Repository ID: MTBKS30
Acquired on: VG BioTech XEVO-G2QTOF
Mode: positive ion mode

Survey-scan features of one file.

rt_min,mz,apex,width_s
12.07,184.981,1.3e2,2
12.08,661.460,3.2e2,8
12.08,793.557,2.0e2,2
12.08,881.605,1.9e2,3
12.08,251.182,1.8e2,3
12.08,335.193,3.3e2,7
12.08,130.157,2.8e2,7
12.09,485.361,3.2e2,5
12.09,526.226,1.8e2,4
12.10,367.184,3.4e2,7
12.10,363.151,1.7e2,3
12.10,472.429,1.3e2,7
12.12,146.982,3.0e2,7
12.12,59.060,1.3e2,2
12.13,234.958,2.0e2,5
12.14,525.223,3.3e2,7
12.14,363.156,2.5e2,2
12.14,354.405,1.7e2,5
12.14,364.159,1.1e2,7
12.15,289.139,3.6e2,7
12.15,236.962,3.2e2,8
12.15,122.921,1.2e2,6
12.16,413.171,1.2e2,3
12.19,365.170,3.1e2,6
12.19,279.095,1.4e2,4
12.19,202.176,1.3e2,6
12.19,281.246,1.2e2,7
12.19,355.420,1.2e2,3
12.19,191.956,1.1e2,6
12.20,240.161,2.1e2,5
12.20,231.106,2.0e2,5
12.20,379.152,1.2e2,5
12.20,207.157,1.1e2,6
12.21,130.153,2.0e2,4
12.21,231.102,1.8e2,3
12.21,103.131,1.2e2,5
12.22,351.191,3.8e2,6
12.22,425.151,1.3e2,4
12.22,337.218,1.1e2,5
12.23,354.410,2.5e2,2
12.23,170.095,2.0e2,4
12.23,275.122,1.6e2,6
12.24,413.162,1.2e2,2
12.24,235.135,1.1e2,9
12.25,353.203,3.1e2,3
12.25,236.144,2.2e2,9
12.25,129.064,1.7e2,2
12.25,337.212,1.4e2,6
12.26,233.074,1.9e2,6
12.27,111.017,1.3e2,6
12.27,236.134,1.1e2,4
12.27,351.201,2.5e2,5
12.27,381.159,2.2e2,7
12.27,347.181,1.4e2,14
12.27,191.958,1.3e2,3
12.27,565.165,1.2e2,5
12.27,541.214,1.1e2,6
12.28,225.168,1.9e2,10
12.28,422.299,1.5e2,3
12.28,86.078,1.3e2,10
12.29,363.154,2.5e2,8
12.29,207.157,1.6e2,2
12.30,399.184,1.2e2,4
12.33,351.185,2.3e2,6
12.33,102.075,2.1e2,4
12.33,121.064,1.2e2,5
12.33,354.399,1.2e2,4
12.33,236.964,3.3e2,4
12.34,187.125,2.5e2,6
12.34,381.169,1.9e2,9
12.34,236.139,1.9e2,2
12.34,353.212,1.9e2,10
12.34,170.094,1.9e2,11
12.34,202.178,1.7e2,8
12.34,111.023,1.5e2,8
12.34,527.221,1.4e2,7
12.34,88.075,1.3e2,5
12.35,367.182,3.8e2,5
12.35,335.206,3.1e2,7
12.35,354.404,2.0e2,3
12.36,179.065,1.6e2,4
12.36,391.041,1.5e2,4
12.36,273.170,1.1e2,7
12.36,349.181,3.9e2,7
12.36,112.087,1.7e2,10
12.36,129.067,1.5e2,4
12.36,338.340,1.4e2,7
12.36,184.132,1.3e2,4
12.36,321.129,1.2e2,3
12.37,207.158,2.2e2,4
12.38,143.125,3.5e2,10
12.38,525.230,3.4e2,5
12.38,425.157,1.5e2,10
12.39,240.155,2.9e2,5
12.39,236.150,2.0e2,5
12.39,111.018,2.0e2,6
12.40,429.008,1.3e2,8
12.41,353.215,2.1e2,6
12.42,399.197,1.6e2,5
12.42,189.957,1.3e2,5
12.42,254.153,3.5e2,7
12.43,569.365,2.6e2,7
12.43,363.161,1.6e2,4
12.43,102.075,1.6e2,15
12.46,559.082,2.6e2,6
12.46,538.155,1.7e2,5
12.46,207.161,1.5e2,5
12.46,142.101,1.4e2,11
12.47,351.186,2.8e2,7
12.48,351.196,3.1e2,4
12.49,363.153,1.6e2,2
12.50,559.101,2.5e2,5
12.50,560.101,1.6e2,13
12.50,231.094,1.5e2,7
12.50,339.156,1.4e2,6
12.50,235.177,2.2e2,7
12.50,200.130,2.0e2,11
12.51,525.225,3.5e2,10
12.51,100.075,2.1e2,11
12.51,142.097,1.8e2,9
12.51,202.181,1.6e2,5
12.51,251.182,1.5e2,8
12.51,338.348,1.3e2,4
12.52,236.141,2.7e2,4
12.52,354.409,2.7e2,3
12.52,569.357,1.4e2,3
12.52,383.182,1.4e2,3
12.52,235.130,1.2e2,4
12.53,132.135,1.8e2,4
12.53,565.147,1.6e2,13
12.53,381.165,1.5e2,7
12.55,558.102,2.2e2,5
12.55,240.162,1.6e2,15
12.56,525.234,3.7e2,6
12.56,367.189,3.7e2,20
12.56,231.098,2.2e2,5
12.56,290.145,1.5e2,4
12.56,363.159,1.4e2,5
12.56,189.963,1.3e2,6
12.57,234.964,4.0e2,9
12.57,202.176,2.3e2,4
12.57,235.182,2.2e2,12
12.57,240.158,2.2e2,6
12.60,171.145,2.9e2,11
12.60,254.160,2.6e2,6
12.60,198.150,1.7e2,8
12.60,347.184,1.2e2,6
12.60,88.076,1.1e2,10
12.61,112.086,3.7e2,10
12.62,200.165,2.3e2,2
12.62,275.123,2.2e2,6
12.62,136.021,1.2e2,4
12.63,234.956,1.9e2,6
12.63,353.206,1.8e2,10
12.64,363.152,3.0e2,10
12.64,158.121,1.2e2,8
12.64,59.060,1.1e2,3
12.65,254.154,4.1e2,6
12.66,225.165,3.2e2,7
12.66,130.163,1.9e2,2
12.66,111.089,1.8e2,3
12.66,172.150,1.3e2,5
12.67,130.154,1.7e2,3
12.68,351.191,3.0e2,8
12.68,233.081,1.8e2,8
12.68,526.236,1.5e2,2
12.68,116.107,1.5e2,6
12.68,413.178,1.3e2,6
12.68,222.850,1.1e2,5
12.69,365.169,2.7e2,7
12.69,122.924,1.6e2,8
12.69,202.183,1.5e2,11
12.70,428.997,2.8e2,5
12.71,153.142,2.6e2,5
12.71,70.066,1.6e2,7
12.74,187.129,2.1e2,4
12.74,381.160,2.0e2,5
12.75,279.098,2.0e2,10
12.75,129.065,1.8e2,7
12.75,191.957,1.1e2,8
12.75,349.167,1.9e2,4
12.75,379.148,1.4e2,6
12.76,231.099,2.6e2,6
12.77,149.023,1.2e2,5
12.78,110.008,3.3e2,3
12.78,183.959,3.2e2,4
12.78,134.048,2.6e2,5
12.78,200.128,1.6e2,3
12.80,109.522,4.1e2,6
12.80,132.531,4.1e2,7
12.80,99.511,3.7e2,6
12.80,137.964,3.4e2,6
12.80,100.510,2.8e2,3
12.80,183.991,2.6e2,5
12.80,89.009,2.4e2,6
12.80,449.103,2.3e2,4
12.80,241.051,2.0e2,4
12.82,167.014,3.4e2,4
12.83,284.913,2.5e2,7
12.83,313.910,2.4e2,4
